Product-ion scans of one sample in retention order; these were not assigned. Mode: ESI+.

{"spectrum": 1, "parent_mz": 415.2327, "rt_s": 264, "x": [97.1022, 227.1292, 89.0796, 179.1088, 291.0618, 403.6788, 171.1067, 335.2202, 125.0951, 191.1427, 144.0619, 99.0441, 261.1838, 264.1286], "RelativeIntensity": [100, 92, 89, 76, 75, 73, 67, 63, 62, 62, 61, 57, 57, 56]}

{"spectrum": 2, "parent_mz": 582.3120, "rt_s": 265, "x": [565.2846, 582.3150, 155.0685, 579.3422, 533.1865, 223.1675, 168.1105, 580.3360, 493.2836, 148.0524, 218.0858, 257.0431, 359.1949, 566.2878], "RelativeIntensity": [100, 80, 73, 68, 56, 55, 54, 52, 48, 47, 46, 46, 46, 46]}

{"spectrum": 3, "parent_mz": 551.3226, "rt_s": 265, "x": [549.3045, 549.2578, 218.0740, 309.1642, 114.1088, 334.1708, 532.2069, 236.8416, 157.1076, 149.0992, 266.0836, 165.0879, 351.1822, 122.0815], "RelativeIntensity": [100, 68, 65, 60, 59, 58, 57, 56, 56, 53, 53, 52, 52, 51]}

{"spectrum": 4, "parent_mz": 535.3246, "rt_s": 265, "x": [533.3124, 181.0472, 473.1969, 233.0662, 249.1525, 321.1964, 519.2892, 229.1194, 217.0419, 121.9630, 269.1470, 247.1327, 280.0438, 498.2513], "RelativeIntensity": [100, 82, 55, 52, 51, 51, 51, 50, 49, 48, 47, 46, 45, 45]}

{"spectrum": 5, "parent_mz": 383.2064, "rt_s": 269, "x": [383.2013, 365.2302, 365.2796, 161.0975, 304.2065, 109.0989, 321.0771, 86.0714, 167.1092, 284.1504, 183.0776, 122.0990, 227.1315, 265.1470], "RelativeIntensity": [100, 85, 62, 53, 50, 49, 49, 48, 48, 48, 48, 47, 47, 47]}

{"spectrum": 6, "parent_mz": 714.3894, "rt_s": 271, "x": [714.3936, 522.2879, 89.0608, 389.1726, 365.1507, 567.2816, 565.2806, 433.1970, 685.2841, 302.0919, 405.3101, 173.0864, 697.3556, 307.1820], "RelativeIntensity": [100, 15, 15, 14, 14, 14, 14, 14, 13, 13, 12, 12, 12, 12]}

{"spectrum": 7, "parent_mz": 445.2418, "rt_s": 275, "x": [427.2371, 129.0601, 257.1417, 205.1573, 364.2697, 246.1522, 411.2813, 191.1371, 370.3427, 160.1144, 137.0949, 443.0458, 149.0627, 167.0707], "RelativeIntensity": [100, 68, 60, 59, 59, 59, 57, 55, 55, 54, 54, 54, 53, 53]}

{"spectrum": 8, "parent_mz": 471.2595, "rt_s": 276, "x": [213.1148, 183.0984, 361.2069, 283.1577, 229.1104, 407.1892, 468.3616, 189.1252, 427.0046, 274.0778, 315.1244, 225.1049, 302.1748, 197.1226], "RelativeIntensity": [100, 76, 70, 66, 65, 65, 64, 62, 60, 58, 56, 55, 55, 54]}

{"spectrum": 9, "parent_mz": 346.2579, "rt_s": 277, "x": [139.1110, 118.0755, 311.2235, 181.1193, 331.1142, 136.0912, 175.1142, 141.0947, 125.0959, 109.1023, 267.1936, 293.2083, 167.0990, 249.1837], "RelativeIntensity": [100, 76, 74, 63, 63, 58, 57, 56, 55, 53, 53, 50, 49, 46]}

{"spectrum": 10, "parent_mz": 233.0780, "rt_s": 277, "x": [233.0761, 191.0794, 217.1094, 222.1173, 111.0440, 152.0802, 173.0821, 179.1077, 101.0603, 179.0704, 169.0526, 218.1091, 205.1944, 210.0957], "RelativeIntensity": [100, 36, 36, 36, 34, 32, 32, 30, 29, 29, 25, 19, 7, 6]}

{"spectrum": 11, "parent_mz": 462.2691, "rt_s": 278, "x": [429.2474, 125.0947, 148.0571, 285.1029, 171.1136, 403.2633, 249.8557, 196.1023, 99.0440, 227.1248, 315.1559, 101.0443, 149.0942, 245.1364], "RelativeIntensity": [100, 75, 73, 67, 59, 58, 57, 53, 52, 51, 51, 49, 49, 48]}

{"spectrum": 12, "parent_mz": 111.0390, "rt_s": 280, "x": [96.0101, 111.0419, 99.0144, 99.8608, 91.9048], "RelativeIntensity": [100, 59, 55, 24, 10]}

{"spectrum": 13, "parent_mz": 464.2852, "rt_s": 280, "x": [227.1319, 245.1380, 429.2434, 259.1556, 462.2415, 303.2019, 274.1501, 241.1514, 185.1466, 161.1096, 269.1991, 211.1401, 177.1364, 251.1143], "RelativeIntensity": [100, 86, 76, 72, 49, 47, 41, 39, 38, 37, 37, 36, 35, 34]}

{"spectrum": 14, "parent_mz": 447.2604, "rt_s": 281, "x": [133.0650, 297.1303, 245.1356, 134.0681, 429.1920, 279.1291, 133.0885, 121.1082, 153.0894, 83.0843, 298.1451, 125.0959, 327.2225, 167.0656], "RelativeIntensity": [100, 26, 17, 16, 12, 12, 11, 10, 10, 9, 9, 9, 9, 9]}

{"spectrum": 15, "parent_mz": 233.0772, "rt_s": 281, "x": [217.1110, 233.0772, 113.0579, 173.0786, 148.0910, 135.1166, 111.0419, 208.0577, 213.1002, 155.0932, 178.0955, 122.9109, 123.0807, 207.0581], "RelativeIntensity": [100, 93, 41, 41, 41, 38, 37, 35, 35, 34, 34, 32, 29, 29]}

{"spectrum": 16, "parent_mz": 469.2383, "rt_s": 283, "x": [469.2416, 313.2178, 467.2658, 203.0811, 443.7447, 247.0918, 293.1068, 354.1647, 151.0986, 453.3315, 435.2679, 255.1150, 467.2089, 434.9279], "RelativeIntensity": [100, 50, 42, 37, 35, 33, 32, 32, 30, 30, 29, 28, 28, 28]}

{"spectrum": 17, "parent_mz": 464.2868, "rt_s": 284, "x": [429.2449, 241.1423, 149.0635, 259.1498, 245.1412, 143.1114, 462.2881, 310.2101, 411.2375, 430.2849, 306.1723, 462.7041, 319.9882, 326.2740], "RelativeIntensity": [100, 72, 54, 43, 40, 35, 32, 31, 31, 30, 28, 28, 27, 27]}

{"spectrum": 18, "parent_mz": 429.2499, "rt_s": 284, "x": [277.1073, 253.1535, 429.2494, 413.2579, 394.2681, 211.1344, 347.1924, 225.1705, 232.0717, 213.1119, 268.1922, 161.0945, 271.1505, 359.2675], "RelativeIntensity": [100, 98, 95, 86, 75, 63, 62, 60, 59, 59, 56, 55, 55, 55]}

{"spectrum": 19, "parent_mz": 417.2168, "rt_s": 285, "x": [211.1341, 227.1302, 229.1409, 399.2327, 385.2532, 400.2346, 175.1141, 257.1864, 119.0843, 151.0816, 245.1427, 280.0736, 188.8327, 239.1231], "RelativeIntensity": [100, 100, 98, 61, 59, 54, 52, 46, 44, 44, 43, 42, 42, 42]}

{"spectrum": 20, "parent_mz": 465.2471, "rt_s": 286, "x": [465.2444, 341.0981, 133.0632, 374.1091, 149.0263, 289.8250, 245.1419, 225.1586, 185.1213, 264.1898, 182.0730, 303.1881, 337.1791, 169.0526], "RelativeIntensity": [100, 48, 40, 35, 33, 31, 28, 25, 24, 23, 23, 23, 22, 21]}

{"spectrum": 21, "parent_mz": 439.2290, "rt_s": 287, "x": [439.2311, 421.2113, 437.2827, 250.1197, 109.0669, 123.1226, 243.1422, 419.2878, 435.2720, 250.1479, 437.2546, 323.1428, 267.1122, 427.7275], "RelativeIntensity": [100, 39, 27, 25, 25, 24, 24, 24, 24, 24, 23, 23, 22, 22]}

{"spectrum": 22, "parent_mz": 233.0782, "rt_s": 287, "x": [233.0763, 223.1138, 125.0602, 193.0547, 217.1084, 123.0387, 173.0838, 155.0733, 193.0740, 111.0461, 210.9551], "RelativeIntensity": [100, 51, 41, 41, 40, 37, 34, 32, 30, 26, 18]}

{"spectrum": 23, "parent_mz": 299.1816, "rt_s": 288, "x": [299.1840, 167.0657, 135.1190, 169.0578, 230.1199, 140.1188, 109.0608, 227.1048, 177.0915, 257.2476, 265.1458, 107.0830, 169.0061, 241.1040], "RelativeIntensity": [100, 20, 18, 15, 14, 14, 14, 14, 13, 13, 13, 12, 12, 12]}

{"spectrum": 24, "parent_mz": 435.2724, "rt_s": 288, "x": [435.2699, 227.1292, 229.1466, 433.2549, 399.2412, 213.1293, 155.1072, 240.0987, 167.1093, 234.1296, 245.1428, 311.2404, 379.1826, 203.0048], "RelativeIntensity": [100, 89, 78, 68, 59, 42, 39, 39, 37, 36, 36, 35, 35, 34]}

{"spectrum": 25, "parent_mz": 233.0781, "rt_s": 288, "x": [233.0792, 217.1071, 145.0873, 155.0636, 215.1249, 173.0762, 219.1086, 169.9481, 159.1149, 163.0229, 125.0270, 201.1933], "RelativeIntensity": [100, 67, 36, 31, 31, 30, 28, 25, 25, 23, 22, 3]}

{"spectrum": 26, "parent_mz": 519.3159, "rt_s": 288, "x": [245.1481, 507.4880, 483.3070, 501.3027, 171.1346, 328.2736, 483.1516, 459.7924, 314.1758, 186.0838, 467.2480, 503.3111, 443.2762, 400.2551], "RelativeIntensity": [100, 92, 86, 75, 58, 58, 58, 53, 53, 51, 51, 51, 50, 49]}

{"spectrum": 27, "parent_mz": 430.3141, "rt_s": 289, "x": [395.2755, 259.2085, 257.2024, 151.1134, 216.0911, 359.2638, 277.2166, 217.0770, 217.1415, 243.1920, 281.0627, 395.2378, 354.7489, 410.2839], "RelativeIntensity": [100, 98, 79, 78, 78, 68, 64, 63, 63, 61, 60, 60, 59, 59]}

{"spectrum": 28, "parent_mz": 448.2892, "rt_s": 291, "x": [133.0632, 187.1334, 224.1245, 350.1654, 125.1003, 264.1541, 327.1720, 413.2690, 412.2993, 124.0485, 191.1040, 83.0479, 227.1299, 309.1743], "RelativeIntensity": [100, 80, 65, 53, 52, 52, 51, 49, 48, 47, 47, 44, 44, 43]}

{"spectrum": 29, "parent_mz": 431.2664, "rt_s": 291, "x": [227.1312, 246.1427, 395.2952, 189.1138, 107.0870, 365.1465, 213.1059, 412.2024, 195.1013, 157.0869, 207.1324, 141.1300, 243.1236, 265.1761], "RelativeIntensity": [100, 95, 89, 55, 52, 49, 47, 47, 46, 45, 45, 44, 43, 43]}

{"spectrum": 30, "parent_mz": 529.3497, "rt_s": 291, "x": [529.3474, 527.3215, 527.2535, 304.1682, 167.1092, 99.0440, 321.0877, 209.1716, 280.1865, 492.7812, 225.1465, 444.3185, 167.0668, 418.0755], "RelativeIntensity": [100, 62, 54, 39, 39, 38, 37, 36, 36, 34, 33, 33, 32, 32]}

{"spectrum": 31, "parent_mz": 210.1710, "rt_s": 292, "x": [100.0979, 133.0996, 105.0295, 109.0669, 195.1263, 137.0925, 93.0690, 149.0588, 193.0325, 127.0803, 210.1717, 84.0837, 95.1014, 170.1139], "RelativeIntensity": [100, 37, 27, 25, 22, 22, 21, 21, 20, 19, 18, 18, 17, 17]}

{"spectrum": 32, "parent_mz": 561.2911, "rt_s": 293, "x": [227.1217, 415.2283, 559.3090, 529.3233, 366.2984, 489.3611, 545.3277, 157.1149, 221.1198, 145.1064, 154.0921, 259.0834, 387.2103, 123.0784], "RelativeIntensity": [100, 97, 68, 67, 59, 59, 59, 57, 56, 55, 55, 55, 55, 54]}

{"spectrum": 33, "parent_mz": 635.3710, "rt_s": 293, "x": [633.3888, 171.1006, 413.2301, 635.3757, 633.3534, 583.3142, 405.2536, 363.1966, 146.0922, 245.1388, 382.1260, 265.1119, 620.3219, 617.3351], "RelativeIntensity": [100, 96, 91, 81, 80, 79, 76, 73, 70, 70, 69, 66, 65, 64]}

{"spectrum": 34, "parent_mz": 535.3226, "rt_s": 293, "x": [535.3246, 184.0687, 175.1101, 533.3112, 516.3256, 508.5225, 337.2410, 477.2874, 103.0505, 256.1766, 361.2632, 324.2122, 137.0553, 269.1370], "RelativeIntensity": [100, 97, 58, 57, 55, 53, 51, 50, 49, 49, 49, 48, 47, 46]}

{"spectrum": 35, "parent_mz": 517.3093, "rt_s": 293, "x": [514.7548, 517.3123, 265.1049, 305.2452, 125.0980, 271.1530, 306.1060, 452.9588, 111.0765, 127.0780, 387.0890, 500.2896, 227.1418, 335.1851], "RelativeIntensity": [100, 100, 97, 91, 83, 76, 73, 70, 69, 68, 64, 64, 63, 62]}

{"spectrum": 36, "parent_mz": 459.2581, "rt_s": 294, "x": [253.1455, 227.1299, 441.2542, 425.2389, 442.2635, 255.1880, 183.1050, 245.1451, 228.1543, 275.1185, 278.2367, 297.1743, 211.1400, 133.1078], "RelativeIntensity": [100, 72, 53, 44, 40, 40, 39, 39, 38, 38, 37, 36, 35, 34]}

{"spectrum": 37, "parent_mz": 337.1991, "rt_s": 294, "x": [337.1993, 236.0985, 136.0494, 193.1624, 242.1266, 253.1723, 233.0751, 318.1521, 162.0723, 328.1580, 291.1531, 97.1029, 219.1349, 235.0855], "RelativeIntensity": [100, 41, 38, 37, 32, 30, 29, 29, 29, 28, 27, 26, 26, 25]}

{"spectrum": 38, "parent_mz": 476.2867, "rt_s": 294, "x": [476.2870, 217.1237, 360.1570, 459.2698, 267.1285, 221.0903, 245.1360, 111.0796, 83.0497, 343.1222, 410.1910, 417.2549, 274.1400, 474.3195], "RelativeIntensity": [100, 65, 60, 58, 56, 55, 53, 51, 50, 49, 48, 48, 45, 44]}

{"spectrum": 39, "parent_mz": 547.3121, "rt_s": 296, "x": [227.1286, 231.1246, 129.0925, 359.2083, 547.3107, 369.2208, 513.3039, 544.3504, 387.2047, 373.2238, 511.3133, 387.2408, 529.2894, 171.1016], "RelativeIntensity": [100, 93, 88, 73, 73, 69, 59, 57, 56, 52, 52, 51, 50, 49]}

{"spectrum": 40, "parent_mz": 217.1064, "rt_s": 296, "x": [217.1035, 205.1005, 111.0440, 155.1056, 199.0980, 155.0695, 82.0437, 201.1425, 135.0750, 105.0337, 180.0134], "RelativeIntensity": [100, 30, 29, 27, 27, 24, 23, 23, 22, 21, 15]}

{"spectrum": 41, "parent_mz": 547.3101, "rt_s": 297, "x": [227.1316, 341.1935, 529.3023, 359.2034, 171.1004, 135.1190, 493.3334, 530.3331, 311.2070, 530.2969, 313.2145, 370.2357, 515.3057, 155.1205], "RelativeIntensity": [100, 57, 51, 41, 40, 37, 37, 36, 36, 35, 34, 34, 34, 33]}

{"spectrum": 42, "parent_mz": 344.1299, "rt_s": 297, "x": [344.1314, 251.0799, 258.0895, 289.1790, 224.0801, 307.1854, 151.0499, 251.1994, 107.0871, 130.8778, 322.1271, 175.0998, 181.0632, 273.0847], "RelativeIntensity": [100, 68, 40, 31, 31, 27, 27, 25, 24, 24, 24, 23, 23, 23]}

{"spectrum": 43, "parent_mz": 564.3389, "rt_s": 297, "x": [511.2982, 410.2275, 562.3303, 367.2315, 491.7804, 561.3972, 562.3647, 171.0996, 271.0190, 75.0404, 219.1056, 352.1103, 371.2156, 545.3124], "RelativeIntensity": [100, 85, 84, 83, 83, 82, 82, 80, 80, 79, 77, 77, 74, 74]}

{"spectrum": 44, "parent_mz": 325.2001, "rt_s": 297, "x": [151.0767, 289.1839, 155.0685, 205.1204, 111.0797, 254.8835, 261.1934, 285.2709, 279.1030, 209.1201, 270.0936, 93.0672, 279.1562, 191.1035], "RelativeIntensity": [100, 96, 70, 66, 63, 58, 58, 58, 51, 50, 50, 49, 47, 46]}

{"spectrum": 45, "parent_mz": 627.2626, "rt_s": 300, "x": [627.2639, 316.2865, 97.0656, 345.1282, 625.3924, 137.0948, 267.1512, 79.0535, 133.0998, 143.1065, 155.1402, 340.1201, 341.1622, 231.1820], "RelativeIntensity": [100, 61, 39, 37, 33, 33, 31, 30, 29, 29, 29, 27, 27, 27]}

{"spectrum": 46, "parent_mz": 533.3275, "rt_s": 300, "x": [359.2389, 373.2190, 171.0997, 129.0894, 533.3335, 388.2437, 112.0854, 518.3143, 157.0900, 413.2202, 231.9564, 125.0941, 497.3193, 399.2372], "RelativeIntensity": [100, 87, 85, 78, 77, 75, 61, 58, 56, 56, 54, 54, 48, 46]}

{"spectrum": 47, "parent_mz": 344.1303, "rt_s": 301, "x": [344.1300, 236.0772, 249.1775, 163.0787, 302.0192, 199.1541, 123.0829, 291.0820, 263.1988, 299.0760, 97.1009, 193.1238, 292.1921, 311.2238], "RelativeIntensity": [100, 46, 38, 34, 32, 32, 31, 31, 30, 30, 29, 29, 29, 28]}

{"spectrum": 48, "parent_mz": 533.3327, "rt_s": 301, "x": [184.0734, 329.2033, 367.1933, 316.3500, 387.2449, 153.0904, 247.0013, 83.0461, 419.2432, 499.3142, 179.0040, 325.1544, 517.3042, 360.2553], "RelativeIntensity": [100, 77, 76, 72, 70, 68, 68, 67, 67, 65, 64, 62, 62, 61]}

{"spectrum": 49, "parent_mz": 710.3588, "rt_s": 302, "x": [710.3530, 261.1290, 693.3226, 708.3818, 116.0750, 357.1753, 679.1376, 707.3484, 684.6663, 88.0076, 273.2061, 209.1142, 276.1978, 325.2045], "RelativeIntensity": [100, 55, 46, 38, 37, 35, 35, 34, 33, 32, 32, 30, 30, 30]}

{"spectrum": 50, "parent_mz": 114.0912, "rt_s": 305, "x": [114.0912], "RelativeIntensity": [100]}

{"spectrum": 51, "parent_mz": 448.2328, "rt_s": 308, "x": [133.0679, 297.1344, 429.2463, 151.0767, 134.0672, 231.1212, 245.1428, 313.1864, 150.1618, 261.1434, 282.1335, 255.0580, 203.1124, 189.1060], "RelativeIntensity": [100, 59, 46, 37, 33, 32, 32, 31, 30, 29, 29, 28, 28, 27]}

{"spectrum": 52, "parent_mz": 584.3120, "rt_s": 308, "x": [584.3088, 220.1190, 582.3372, 269.1600, 327.2046, 581.2990, 185.0952, 390.7431, 177.0915, 227.1225, 432.0970, 297.1813, 479.7796, 241.1595], "RelativeIntensity": [100, 35, 34, 34, 33, 33, 31, 31, 30, 30, 29, 28, 28, 28]}

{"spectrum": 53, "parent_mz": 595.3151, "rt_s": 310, "x": [593.3322, 209.0789, 435.1978, 592.3140, 95.0628, 407.2816, 149.1478, 199.1345, 251.1680, 430.0829, 420.2535, 132.1042, 189.1264, 333.1988], "RelativeIntensity": [100, 76, 54, 54, 48, 48, 48, 48, 48, 48, 47, 46, 46, 46]}

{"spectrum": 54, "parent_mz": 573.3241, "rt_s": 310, "x": [555.3171, 573.3182, 555.2532, 153.0870, 123.0799, 369.2245, 227.1252, 203.1408, 540.3737, 385.2153, 537.3522, 570.3111, 167.0708, 307.2251], "RelativeIntensity": [100, 83, 75, 70, 68, 65, 55, 55, 55, 54, 50, 48, 48, 48]}

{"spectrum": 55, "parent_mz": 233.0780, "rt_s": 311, "x": [217.1068, 173.0823, 218.1063, 155.0759, 130.0739, 151.0767, 189.9380, 215.1336, 191.1069, 165.8934, 192.0149, 219.8891], "RelativeIntensity": [100, 78, 52, 50, 49, 49, 47, 43, 30, 26, 22, 22]}

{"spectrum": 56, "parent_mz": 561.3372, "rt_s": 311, "x": [561.3376, 527.3220, 527.3657, 265.1116, 559.2938, 237.1506, 131.0894, 177.0927, 293.1444, 121.0644, 363.2196, 270.1884, 386.2177, 154.0972], "RelativeIntensity": [100, 80, 76, 65, 65, 64, 60, 60, 60, 58, 58, 57, 57, 56]}

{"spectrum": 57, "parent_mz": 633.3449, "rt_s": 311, "x": [445.2413, 227.1272, 415.2252, 245.1385, 615.3307, 599.3513, 135.0843, 403.3233, 255.1628, 521.2070, 631.0333, 205.1261, 253.9576, 265.1440], "RelativeIntensity": [100, 65, 30, 29, 29, 27, 26, 26, 26, 26, 26, 25, 25, 23]}

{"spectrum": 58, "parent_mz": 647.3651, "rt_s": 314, "x": [227.1286, 415.2220, 333.1645, 629.3497, 249.1491, 189.1118, 380.2242, 231.1699, 423.2400, 191.1095, 235.0854, 323.2464, 393.1987, 441.2563], "RelativeIntensity": [100, 68, 63, 63, 63, 51, 48, 47, 45, 42, 41, 40, 40, 40]}

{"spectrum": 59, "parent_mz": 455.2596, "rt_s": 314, "x": [455.2607, 239.1230, 169.0886, 169.1222, 406.3067, 196.1216, 87.0461, 244.1507, 213.1494, 301.6736, 433.0020, 294.2173, 372.2233, 420.2774], "RelativeIntensity": [100, 52, 43, 42, 42, 41, 40, 40, 39, 37, 37, 36, 36, 36]}

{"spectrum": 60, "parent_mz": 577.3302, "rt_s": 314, "x": [577.3388, 227.1332, 574.2877, 488.2726, 98.1045, 238.1065, 228.1302, 575.3150, 189.1282, 143.1160, 191.1177, 361.1989, 144.0736, 395.4844], "RelativeIntensity": [100, 57, 55, 49, 44, 43, 40, 40, 39, 39, 37, 37, 36, 36]}

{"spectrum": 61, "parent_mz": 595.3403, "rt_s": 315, "x": [595.3445, 593.3621, 227.1281, 143.0709, 189.1086, 209.1544, 183.1019, 125.1003, 209.0826, 277.1104, 221.0726, 363.2346, 397.3766, 288.1049], "RelativeIntensity": [100, 41, 38, 38, 34, 34, 32, 32, 32, 31, 30, 29, 29, 29]}

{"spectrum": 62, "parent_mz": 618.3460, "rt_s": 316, "x": [227.1280, 413.2120, 583.3106, 584.3157, 602.3194, 398.2233, 561.2933, 579.3619, 249.1523, 285.2036, 231.1186, 229.1433, 397.2217, 297.1915], "RelativeIntensity": [100, 95, 89, 62, 42, 40, 33, 33, 31, 31, 30, 30, 30, 26]}

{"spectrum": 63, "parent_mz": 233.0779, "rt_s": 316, "x": [233.0796, 151.0791, 97.0794, 217.1056, 169.0370, 173.0774, 205.0093, 101.0663, 174.0831, 155.0635, 107.9652, 206.2322, 217.8655, 218.8407], "RelativeIntensity": [100, 32, 27, 26, 25, 24, 24, 24, 22, 19, 17, 16, 6, 5]}

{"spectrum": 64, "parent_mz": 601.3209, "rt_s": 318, "x": [227.1284, 598.3331, 599.3287, 569.3236, 245.1364, 95.0856, 583.3177, 398.2289, 163.0760, 180.1120, 208.1407, 369.2416, 125.0980, 199.1203], "RelativeIntensity": [100, 74, 65, 59, 49, 48, 46, 44, 40, 39, 38, 38, 38, 35]}

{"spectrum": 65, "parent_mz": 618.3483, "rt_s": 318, "x": [413.2218, 583.3352, 227.1288, 414.2190, 137.0646, 209.1199, 165.0903, 271.1857, 453.2381, 231.1434, 388.1536, 319.1990, 615.4250, 336.1868], "RelativeIntensity": [100, 84, 71, 60, 57, 56, 53, 53, 50, 48, 48, 47, 47, 47]}

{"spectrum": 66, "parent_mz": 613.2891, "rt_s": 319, "x": [613.2925, 595.3745, 426.2008, 167.1169, 277.7462, 87.0443, 211.0967, 525.0716, 526.2794, 526.5394, 217.0739, 369.1577, 127.0960, 280.2571], "RelativeIntensity": [100, 47, 43, 42, 42, 42, 40, 40, 40, 40, 39, 38, 37, 37]}

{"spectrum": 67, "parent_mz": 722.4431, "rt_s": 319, "x": [348.2264, 290.2097, 363.2194, 184.0625, 98.9807, 479.2701, 527.3015, 317.1672, 163.1472, 392.1864, 178.0939, 378.2577, 99.0401, 293.2872], "RelativeIntensity": [100, 99, 98, 93, 84, 82, 82, 80, 79, 73, 72, 71, 70, 70]}

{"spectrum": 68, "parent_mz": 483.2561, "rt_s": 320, "x": [483.2572, 171.1033, 239.1302, 261.1806, 313.2180, 167.1042, 99.0421, 184.0743, 295.1923, 253.1472, 317.6880, 378.1304, 445.4175, 470.0280], "RelativeIntensity": [100, 19, 16, 16, 14, 13, 13, 12, 12, 12, 12, 11, 11, 11]}

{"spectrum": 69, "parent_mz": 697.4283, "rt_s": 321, "x": [697.4274, 509.3208, 695.4034, 581.3496, 665.3455, 265.1504, 593.7527, 165.1338, 175.1129, 211.1777, 351.2156, 171.1007, 695.3489, 120.0821], "RelativeIntensity": [100, 20, 14, 11, 11, 10, 10, 9, 9, 9, 9, 9, 9, 9]}

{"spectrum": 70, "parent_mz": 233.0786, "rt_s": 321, "x": [217.1121, 233.0766, 201.0974, 159.0572, 173.0802, 228.9599, 207.0496], "RelativeIntensity": [100, 94, 73, 43, 43, 33, 27]}

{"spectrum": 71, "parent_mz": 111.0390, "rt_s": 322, "x": [79.0164, 99.0143, 90.0069, 108.1037, 77.9983], "RelativeIntensity": [100, 91, 70, 51, 34]}

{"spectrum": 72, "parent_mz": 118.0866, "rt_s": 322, "x": [118.0864, 87.5104], "RelativeIntensity": [100, 26]}

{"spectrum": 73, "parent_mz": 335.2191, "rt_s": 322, "x": [335.2176, 179.1077, 311.1666, 263.0729, 289.1755, 135.0842, 314.1615, 319.0890, 149.1306, 271.1760, 301.0940, 291.1972, 233.9956, 317.2132], "RelativeIntensity": [100, 36, 31, 31, 29, 29, 28, 28, 27, 27, 26, 25, 24, 23]}

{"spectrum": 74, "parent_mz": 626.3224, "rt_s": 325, "x": [626.3219, 437.2122, 211.0930, 438.2172, 381.2213, 439.2198, 624.3306, 227.1266, 589.6711, 205.1175, 97.1068, 413.2244, 251.1205, 239.1108], "RelativeIntensity": [100, 61, 34, 27, 16, 15, 13, 11, 11, 10, 10, 9, 9, 9]}

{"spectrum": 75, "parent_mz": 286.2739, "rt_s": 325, "x": [268.2647, 271.1958, 251.1979, 110.0991, 268.1986, 269.1762, 113.0959, 269.2701, 106.0826, 241.1038, 161.0389, 239.2583, 231.1368, 270.2699], "RelativeIntensity": [100, 56, 53, 42, 42, 42, 39, 39, 38, 37, 36, 35, 34, 34]}

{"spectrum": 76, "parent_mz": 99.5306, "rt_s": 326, "x": [97.0296, 79.0323, 88.0244, 87.9928], "RelativeIntensity": [100, 94, 73, 21]}

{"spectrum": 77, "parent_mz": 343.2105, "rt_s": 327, "x": [135.1166, 283.0257, 279.2339, 246.0868, 259.1412, 192.1499, 254.1286, 325.2513, 196.0355, 105.0316, 235.0948, 245.0712, 247.2059, 163.0735], "RelativeIntensity": [100, 50, 49, 46, 46, 45, 45, 45, 44, 43, 43, 41, 41, 40]}

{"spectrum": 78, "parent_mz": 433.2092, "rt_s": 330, "x": [155.0744, 433.2119, 424.2057, 316.1482, 208.0997, 415.2880, 217.1076, 381.2214, 111.0462, 159.0998, 157.0851, 381.7572, 399.2573, 227.1346], "RelativeIntensity": [100, 83, 77, 76, 74, 63, 45, 39, 39, 39, 38, 38, 38, 36]}

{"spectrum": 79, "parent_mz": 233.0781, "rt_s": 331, "x": [233.0777, 218.1064, 202.1193, 129.0512, 173.1142, 217.1131, 111.0399, 173.0828, 217.1562, 219.2058], "RelativeIntensity": [100, 57, 39, 25, 23, 23, 22, 20, 10, 5]}

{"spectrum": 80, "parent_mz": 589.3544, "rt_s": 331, "x": [189.1116, 571.3466, 228.1340, 357.2058, 401.2540, 185.1161, 171.0982, 227.1321, 367.2241, 381.9945, 411.2713, 387.2440, 319.1426, 381.2513], "RelativeIntensity": [100, 72, 57, 54, 52, 51, 50, 47, 42, 39, 38, 38, 36, 35]}

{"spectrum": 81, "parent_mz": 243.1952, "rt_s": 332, "x": [209.1920, 198.1399, 135.1190, 232.0112, 167.1094], "RelativeIntensity": [100, 55, 53, 45, 41]}

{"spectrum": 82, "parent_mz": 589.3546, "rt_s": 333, "x": [125.0960, 227.1329, 571.3453, 111.0797, 401.2262, 326.2920, 135.0890, 475.2749, 477.2923, 225.0334, 576.7717, 99.0441, 323.6758, 555.3087], "RelativeIntensity": [100, 98, 74, 64, 56, 55, 54, 52, 52, 51, 50, 49, 49, 47]}

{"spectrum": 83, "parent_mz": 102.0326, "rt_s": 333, "x": [97.0305, 88.0264, 100.0358, 79.0182], "RelativeIntensity": [100, 75, 65, 44]}

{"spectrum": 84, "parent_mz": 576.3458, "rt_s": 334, "x": [337.1050, 227.1308, 420.2124, 100.0218, 111.0838, 339.2080, 124.0530, 227.1735, 189.1333, 372.1621, 289.2161, 370.2164, 557.3260, 125.0558], "RelativeIntensity": [100, 48, 40, 39, 39, 39, 38, 38, 37, 36, 35, 35, 34, 34]}

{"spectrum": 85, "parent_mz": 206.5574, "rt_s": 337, "x": [105.0328, 204.0523, 197.0126, 179.0044, 119.0039, 186.0437, 195.0458, 160.9883, 194.8431, 195.1790, 76.0269, 106.0384, 95.0878, 162.0039], "RelativeIntensity": [100, 48, 39, 29, 28, 26, 25, 23, 22, 20, 20, 19, 19, 16]}

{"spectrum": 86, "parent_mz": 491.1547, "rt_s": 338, "x": [334.0975, 363.2347, 336.7047, 312.1528, 174.1042, 105.0540, 153.1239, 295.0125, 337.0915, 281.0792, 267.0637, 160.9922, 201.1453, 265.1698], "RelativeIntensity": [100, 40, 37, 37, 34, 33, 33, 31, 30, 30, 29, 29, 29, 27]}

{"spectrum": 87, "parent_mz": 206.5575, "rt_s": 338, "x": [105.0336, 160.0616, 204.0497, 147.1273, 106.0344, 150.9814, 195.0504, 178.9979, 200.9874, 197.0148, 195.1486, 195.2486, 160.9834], "RelativeIntensity": [100, 48, 41, 39, 36, 33, 31, 31, 24, 24, 23, 22, 19]}

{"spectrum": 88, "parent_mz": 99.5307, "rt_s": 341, "x": [99.5313, 88.0226], "RelativeIntensity": [100, 10]}

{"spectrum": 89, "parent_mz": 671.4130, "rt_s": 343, "x": [671.4205, 669.4384, 360.2025, 199.1120, 651.3902, 271.1270, 482.3304, 557.1989, 467.2479, 237.1634, 391.2031, 264.1705, 557.3444, 443.2594], "RelativeIntensity": [100, 67, 62, 59, 57, 55, 53, 52, 51, 50, 50, 49, 49, 48]}

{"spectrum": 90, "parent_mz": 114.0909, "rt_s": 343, "x": [114.0914, 90.9468], "RelativeIntensity": [100, 13]}

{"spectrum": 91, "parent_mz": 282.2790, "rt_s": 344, "x": [282.2757, 133.0381, 175.1604, 231.1431, 251.1334, 223.1022, 262.0521, 97.1030, 177.1260, 265.2671, 183.0644, 267.1906, 161.1299, 111.0777], "RelativeIntensity": [100, 42, 38, 38, 37, 35, 31, 31, 29, 27, 26, 26, 25, 24]}

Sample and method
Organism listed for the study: Homo sapiens
MS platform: maXis
Preparation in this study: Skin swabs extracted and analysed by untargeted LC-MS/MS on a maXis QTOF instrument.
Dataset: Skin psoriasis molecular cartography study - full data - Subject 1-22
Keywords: Skin, Psoriasis
